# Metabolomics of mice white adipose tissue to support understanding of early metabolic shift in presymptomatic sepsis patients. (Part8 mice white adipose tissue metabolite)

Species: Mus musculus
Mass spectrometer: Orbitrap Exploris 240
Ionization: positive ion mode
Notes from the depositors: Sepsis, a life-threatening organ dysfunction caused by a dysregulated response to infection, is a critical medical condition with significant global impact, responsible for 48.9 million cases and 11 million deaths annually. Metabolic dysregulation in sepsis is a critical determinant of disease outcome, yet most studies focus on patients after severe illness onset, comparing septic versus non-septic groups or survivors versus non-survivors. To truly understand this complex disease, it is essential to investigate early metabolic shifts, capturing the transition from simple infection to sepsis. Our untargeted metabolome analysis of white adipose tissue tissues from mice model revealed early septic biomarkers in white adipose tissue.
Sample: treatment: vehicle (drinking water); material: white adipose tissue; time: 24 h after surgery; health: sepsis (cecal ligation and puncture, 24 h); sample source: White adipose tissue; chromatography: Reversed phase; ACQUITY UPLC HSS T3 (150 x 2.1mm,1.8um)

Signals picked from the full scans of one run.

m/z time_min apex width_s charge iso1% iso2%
321.149 9.26 1.8e5 3 - - -
667.479 9.26 1.3e5 14 2 75 -
267.195 9.26 1.1e5 33 - - -
366.865 9.26 1.0e5 10 - - -
579.404 9.27 6.0e5 3 - - -
318.244 9.27 5.9e5 4 - - -
301.218 9.27 4.9e5 4 - - -
574.449 9.27 4.8e5 3 - - -
95.085 9.27 4.3e5 6 - - -
109.101 9.27 4.1e5 6 - - -
323.200 9.27 3.6e5 5 - - -
372.347 9.27 3.5e5 3 - - -
201.185 9.27 3.4e5 3 - - -
788.037 9.27 3.1e5 3 - - -
215.201 9.27 2.2e5 3 - - -
315.234 9.27 2.1e5 3 - - -
375.146 9.27 2.0e5 3 - - -
337.216 9.27 1.8e5 3 - - -
377.254 9.27 1.8e5 4 - - -
115.039 9.27 1.5e5 13 - - -
165.164 9.27 1.5e5 3 - - -
181.086 9.27 1.4e5 4 - - -
85.101 9.27 1.4e5 34 - - -
99.044 9.27 9.4e4 21 - - -
310.238 9.28 6.8e5 3 - - -
385.292 9.28 4.7e5 4 - - -
237.148 9.28 2.9e5 3 - - -
637.468 9.28 2.7e5 16 - - -
332.262 9.28 2.7e5 3 - - -
83.086 9.28 2.3e5 18 - - -
787.760 9.28 1.5e5 6 3 167 -
317.248 9.28 1.5e5 3 - - -
645.466 9.28 1.5e5 9 - - -
443.267 9.28 1.4e5 3 - - -
97.101 9.28 1.2e5 18 - - -
193.122 9.28 8.2e4 6 - - -
363.311 9.29 7.1e5 4 1 28 -
503.205 9.29 5.1e5 4 - - -
655.512 9.29 1.2e5 4 - - -
233.190 9.30 3.1e5 4 - - -
746.667 9.30 2.5e5 5 - - -
394.353 9.30 2.2e5 3 - - -
513.322 9.30 9.4e4 5 - - -
239.237 9.30 9.3e4 5 - - -
637.970 9.31 1.8e5 24 - - -
257.247 9.31 1.3e5 18 - - -
244.191 9.31 9.2e4 8 - - -
373.306 9.32 6.7e5 4 1 23 -
645.967 9.32 1.1e5 8 - - -
287.149 9.32 7.7e4 6 - - -
72.044 9.33 9.5e4 20 - - -
214.216 9.35 1.8e5 3 - - -
253.143 9.35 9.9e4 9 - - -
364.834 9.35 7.9e4 3 - - -
579.361 9.35 6.9e4 3 - - -
387.274 9.36 5.8e5 9 - - -
429.319 9.36 5.0e5 4 1 29 -
686.439 9.36 8.7e4 7 - - -
531.257 9.37 4.5e5 4 1 29 -
407.337 9.37 2.0e5 3 - - -
151.112 9.37 1.0e5 5 - - -
395.277 9.39 1.9e5 4 - - -
542.324 9.39 1.9e5 3 - - -
355.284 9.39 1.7e5 6 - - -
131.961 9.39 9.2e4 15 - - -
144.983 9.39 7.5e4 8 - - -
87.084 9.40 2.4e5 15 - - -
557.348 9.40 1.1e5 16 - - -
763.472 9.40 1.0e5 4 - - -
293.209 9.40 1.0e5 4 - - -
421.309 9.40 9.8e4 8 - - -
200.128 9.40 9.2e4 10 - - -
198.185 9.40 8.7e4 10 - - -
225.132 9.40 8.7e4 7 - - -
246.862 9.40 7.3e4 8 - - -
253.216 9.41 2.1e5 5 - - -
741.459 9.41 1.8e5 6 - - -
329.280 9.41 1.7e5 3 - - -
443.240 9.41 1.3e5 6 - - -
600.697 9.41 8.8e4 9 - - -
378.349 9.41 8.2e4 5 - - -
405.285 9.42 8.2e5 5 1 22 18
388.278 9.42 1.6e5 7 - - -
623.954 9.42 1.3e5 9 - - -
300.202 9.42 1.1e5 17 - - -
89.071 9.42 8.7e4 11 - - -
291.195 9.42 8.3e4 9 - - -
202.144 9.42 6.8e4 6 - - -
271.190 9.43 4.5e5 4 - - -
288.217 9.43 2.9e5 3 - - -
293.173 9.43 2.3e5 4 - - -
473.345 9.43 1.9e5 3 - - -
746.560 9.43 1.6e5 6 - - -
413.251 9.43 1.6e5 4 - - -
373.259 9.43 1.3e5 3 - - -
327.078 9.43 1.0e5 18 - - -
277.180 9.43 9.6e4 8 - - -
390.358 9.44 4.9e5 9 1 23 -
719.445 9.44 3.7e5 5 2 64 -
739.606 9.44 3.1e5 8 1 42 -
364.227 9.44 2.6e5 4 - - -
615.957 9.44 2.0e5 20 - - -
741.961 9.44 1.3e5 5 - - -
408.296 9.44 1.2e5 3 - - -
225.148 9.44 9.1e4 218 - - -
197.154 9.44 8.9e4 9 - - -
401.342 9.44 8.6e4 3 - - -
423.273 9.44 7.9e4 7 - - -
697.432 9.46 4.4e5 7 2 81 -
267.268 9.46 2.8e5 11 - - -
402.339 9.46 2.7e5 9 - - -
87.077 9.46 2.5e5 43 - - -
623.453 9.46 1.9e5 11 - - -
393.309 9.46 1.8e5 4 - - -
349.181 9.46 1.5e5 5 - - -
416.354 9.46 1.5e5 9 - - -
115.039 9.46 1.5e5 15 - - -
440.358 9.46 8.4e4 8 - - -
675.419 9.47 7.2e5 7 2 77 -
518.324 9.47 4.8e5 3 1 25 -
344.226 9.47 3.2e5 9 - - -
784.585 9.47 1.6e5 24 - - -
195.138 9.47 1.1e5 15 - - -
661.312 9.47 9.3e4 12 - - -
482.405 9.47 8.2e4 16 - - -
237.185 9.47 7.7e4 9 - - -
653.406 9.48 8.4e5 9 2 86 -
243.195 9.48 9.4e4 10 - - -
223.169 9.48 8.6e4 15 - - -
213.160 9.48 8.4e4 5 - - -
469.295 9.48 8.2e4 4 - - -
214.217 9.49 1.4e5 3 - - -
255.158 9.49 8.7e4 6 - - -
654.332 9.49 8.5e4 4 - - -
601.942 9.50 1.3e5 7 - - -
99.044 9.50 1.0e5 9 - - -
188.128 9.50 8.7e4 5 - - -
615.455 9.51 2.9e5 20 - - -
109.065 9.51 9.8e4 14 - - -
199.133 9.52 9.3e4 5 - - -
295.226 9.52 8.0e4 4 - - -
660.488 9.53 1.6e5 3 - - -
70.065 9.53 9.3e4 5 - - -
616.462 9.54 2.4e5 7 - - -
601.440 9.54 1.8e5 12 - - -
395.277 9.54 1.3e5 3 - - -
537.535 9.54 8.7e4 6 - - -
265.216 9.54 8.2e4 7 - - -
272.258 9.54 8.0e4 5 - - -
269.209 9.55 3.0e5 4 - - -
264.253 9.55 3.0e5 4 - - -
572.437 9.55 2.8e5 4 - - -
280.225 9.55 2.6e5 6 - - -
361.222 9.55 2.2e5 4 - - -
434.276 9.55 1.7e5 3 - - -
535.335 9.55 1.1e5 18 - - -
332.860 9.55 1.0e5 76 - - -
206.089 9.55 9.1e4 9 - - -
244.191 9.55 9.0e4 13 - - -
350.947 9.55 8.5e4 11 - - -
484.384 9.56 4.8e5 3 - - -
528.410 9.56 3.7e5 3 - - -
193.122 9.56 7.6e4 11 - - -
440.358 9.58 5.9e5 3 1 26 -
408.253 9.58 1.6e5 9 - - -
491.308 9.58 9.7e4 8 - - -
654.332 9.58 9.3e4 5 - - -
396.332 9.59 7.8e5 4 1 26 -
680.425 9.59 7.1e5 4 1 37 -
352.306 9.59 7.0e5 4 - - -
308.280 9.59 6.6e5 4 - - -
335.279 9.59 6.6e5 4 1 18 -
284.331 9.59 6.2e5 6 - - -
600.468 9.59 5.5e5 5 1 34 -
494.324 9.59 5.4e5 4 1 31 -
379.305 9.59 1.3e5 3 - - -
189.112 9.59 9.4e4 5 - - -
253.179 9.60 8.0e4 11 - - -
446.801 9.60 7.2e4 7 - - -
936.568 9.61 5.4e5 9 1 52 21
330.337 9.61 5.2e5 5 1 22 -
446.775 9.61 1.6e5 4 - - -
293.209 9.61 1.1e5 5 - - -
354.270 9.61 7.7e4 26 - - -
892.542 9.62 7.8e5 9 1 61 16
724.451 9.62 4.1e5 5 1 38 -
320.243 9.62 1.9e5 5 - - -
298.274 9.62 1.5e5 4 - - -
468.788 9.62 9.4e4 5 - - -
235.206 9.62 8.7e4 3 - - -
197.154 9.62 8.6e4 10 - - -
411.262 9.62 8.4e4 5 - - -
298.310 9.62 8.4e4 6 - - -
89.085 9.62 6.9e4 3 - - -
644.494 9.63 2.6e5 3 - - -
341.172 9.63 2.3e5 4 - - -
452.280 9.63 1.9e5 9 - - -
579.426 9.63 1.6e5 14 2 75 -
637.468 9.63 1.0e5 7 - - -
433.274 9.64 3.9e5 9 2 58 -
